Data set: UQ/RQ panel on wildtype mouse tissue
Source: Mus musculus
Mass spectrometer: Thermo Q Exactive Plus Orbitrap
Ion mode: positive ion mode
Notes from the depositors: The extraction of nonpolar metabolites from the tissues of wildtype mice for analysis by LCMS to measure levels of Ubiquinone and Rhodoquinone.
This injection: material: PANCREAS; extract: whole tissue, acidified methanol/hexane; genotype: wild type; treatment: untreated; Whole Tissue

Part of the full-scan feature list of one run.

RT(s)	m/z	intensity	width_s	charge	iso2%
670	759.279	1.8e4	1	-	-
670	678.483	1.6e4	2	-	-
671	907.536	1.9e4	4	-	-
671	899.505	1.6e4	4	-	-
671	821.542	1.7e4	2	-	-
671	649.513	1.6e4	13	-	-
671	832.453	1.8e4	5	-	-
671	857.507	2.2e4	6	-	-
671	927.503	1.6e4	3	-	-
671	872.458	1.6e4	1	-	-
672	790.030	2.3e4	12	-	-
672	916.524	1.7e4	2	-	-
672	892.499	1.6e4	1	-	-
672	849.479	2.0e4	10	-	-
672	843.514	2.9e4	13	-	-
672	800.553	1.7e4	2	-	-
672	925.523	3.0e4	1	-	-
672	907.546	1.7e4	1	-	-
673	884.514	3.0e4	4	-	-
673	872.470	2.2e4	7	-	-
673	900.519	1.7e4	2	-	-
673	814.667	5.2e4	2	-	-
673	797.578	2.8e4	2	-	-
673	868.502	1.7e4	3	-	-
673	907.532	1.6e4	1	-	-
673	814.644	4.5e4	19	-	-
673	828.548	3.6e4	11	-	-
673	801.547	2.0e4	2	-	-
673	923.505	1.6e4	2	-	-
674	876.567	3.4e4	6	1	56
674	800.561	2.2e4	6	-	-
674	731.599	1.9e4	16	-	-
674	911.549	1.9e4	1	-	-
674	892.483	1.8e4	2	-	-
674	861.535	3.5e4	12	-	-
674	826.486	2.2e4	2	-	-
674	890.471	2.1e4	10	-	-
674	842.523	4.5e4	7	-	-
674	820.559	3.0e4	1	-	-
674	908.520	2.0e4	9	-	-
674	624.504	1.7e4	12	-	-
675	736.541	2.6e4	3	-	-
675	829.543	1.9e4	3	-	-
675	801.540	1.9e4	6	2	-
675	862.530	3.1e4	10	-	-
675	794.028	1.8e4	3	-	-
675	630.549	1.6e4	9	-	-
675	916.524	1.9e4	2	-	-
675	786.029	1.8e4	9	-	-
675	820.576	3.0e4	1	-	-
675	779.571	2.6e4	8	-	-
675	795.555	1.9e4	4	-	-
676	877.558	1.8e4	3	-	-
676	892.482	1.8e4	4	-	-
676	795.567	2.1e4	2	-	-
676	857.502	1.7e4	2	-	-
676	833.589	2.3e4	13	-	-
676	884.522	2.7e4	2	-	-
676	848.472	3.5e4	10	-	-
677	829.538	1.9e4	15	-	-
677	750.826	1.8e4	5	-	-
677	844.485	1.8e4	3	-	-
677	926.508	2.5e4	19	-	-
677	802.044	1.6e4	1	-	-
677	866.505	4.5e4	5	-	-
677	875.498	2.7e4	9	-	-
677	852.490	1.8e4	2	-	-
677	787.620	3.3e4	10	-	-
677	940.504	2.0e4	6	-	-
677	814.666	5.4e4	3	-	-
677	911.545	2.2e4	4	-	-
677	899.507	1.9e4	3	-	-
677	759.460	3.5e4	2	-	-
678	872.483	1.9e4	2	-	-
678	891.470	1.8e4	3	-	-
678	878.588	2.9e4	2	-	-
678	779.551	2.2e4	4	-	-
678	798.028	1.8e4	22	-	-
679	820.576	2.5e4	1	-	-
679	856.483	2.4e4	12	-	-
679	820.562	3.0e4	4	-	-
679	877.561	2.3e4	1	-	-
679	900.525	1.7e4	1	-	-
679	798.540	1.7e4	3	-	-
679	795.569	2.1e4	3	-	-
679	774.023	1.8e4	9	-	-
679	878.571	2.2e4	1	-	-
679	863.552	2.2e4	20	-	-
679	866.508	3.5e4	1	-	-
680	874.472	3.0e4	2	-	-
680	876.566	4.0e4	10	-	-
680	872.462	2.1e4	1	-	-
680	872.476	2.1e4	2	-	-
680	849.481	1.9e4	3	-	-
680	842.519	4.1e4	2	-	-
680	842.682	2.4e4	1	-	-
680	849.469	2.0e4	2	-	-
680	884.518	3.1e4	6	-	-
681	911.548	2.2e4	3	-	-
681	899.501	1.7e4	2	-	-
681	881.504	1.7e4	3	-	-
681	759.281	2.1e4	9	-	-
681	872.471	2.4e4	2	-	-
681	877.556	1.9e4	4	-	-
681	844.484	1.7e4	2	-	-
681	848.472	3.4e4	3	-	-
681	910.551	3.4e4	12	-	-
682	724.796	2.7e4	5	-	-
682	843.522	2.3e4	2	-	-
682	826.492	2.2e4	12	-	-
682	881.484	2.2e4	1	-	-
682	842.663	2.1e4	2	-	-
682	908.517	2.2e4	2	-	-
682	892.487	1.7e4	6	-	-
682	814.645	4.4e4	5	-	-
682	797.565	2.9e4	3	-	-
682	849.476	2.1e4	2	-	-
683	854.570	1.9e4	15	-	-
683	844.483	1.6e4	1	-	-
683	890.463	2.5e4	10	-	-
683	916.534	2.2e4	4	-	-
683	801.542	2.0e4	3	-	-
683	814.503	2.7e4	1	-	-
683	878.591	2.9e4	4	-	-
683	705.586	2.8e4	4	-	-
683	843.513	2.6e4	4	-	-
683	600.502	2.4e4	2	-	-
683	907.536	1.7e4	4	-	-
683	874.469	3.2e4	2	-	-
683	779.555	2.4e4	1	-	-
684	834.481	2.4e4	2	-	-
684	857.508	1.7e4	4	-	-
684	848.445	4.0e4	2	-	-
684	878.567	2.1e4	3	-	-
684	881.507	1.9e4	3	-	-
684	891.474	1.7e4	5	-	-
684	779.563	2.5e4	1	-	-
684	736.547	1.8e4	2	-	-
684	854.588	2.6e4	3	-	-
684	842.664	2.4e4	5	-	-
684	862.530	2.6e4	3	-	-
684	884.523	2.5e4	1	-	-
684	898.506	1.6e4	2	-	-
685	786.025	1.8e4	2	-	-
685	779.572	2.3e4	1	-	-
685	820.583	2.5e4	3	-	-
685	782.329	1.8e4	1	-	-
685	814.644	4.3e4	1	-	-
685	736.561	2.0e4	1	-	-
685	874.481	3.3e4	2	-	-
686	814.664	5.3e4	1	-	-
686	835.617	2.5e4	1	-	-
686	844.486	1.9e4	2	-	-
686	866.497	3.8e4	2	-	-
686	851.474	3.0e4	1	-	-
686	900.533	1.7e4	5	-	-
686	868.511	1.7e4	1	-	-
687	820.578	2.8e4	1	-	-
687	877.556	1.8e4	3	-	-
687	843.527	2.5e4	1	-	-
688	866.509	3.7e4	1	-	-
688	878.586	2.6e4	3	-	-
688	705.595	2.4e4	1	-	-
688	856.485	2.3e4	2	-	-
688	852.487	1.6e4	2	-	-
688	874.470	2.7e4	1	-	-
688	875.495	2.3e4	6	-	-
688	797.575	2.8e4	1	-	-
688	881.500	1.8e4	1	-	-
689	849.482	1.9e4	2	-	-
689	866.500	3.5e4	2	-	-
689	884.513	2.5e4	1	-	-
689	891.464	2.1e4	1	-	-
689	881.511	1.8e4	2	-	-
689	849.460	2.3e4	1	-	-
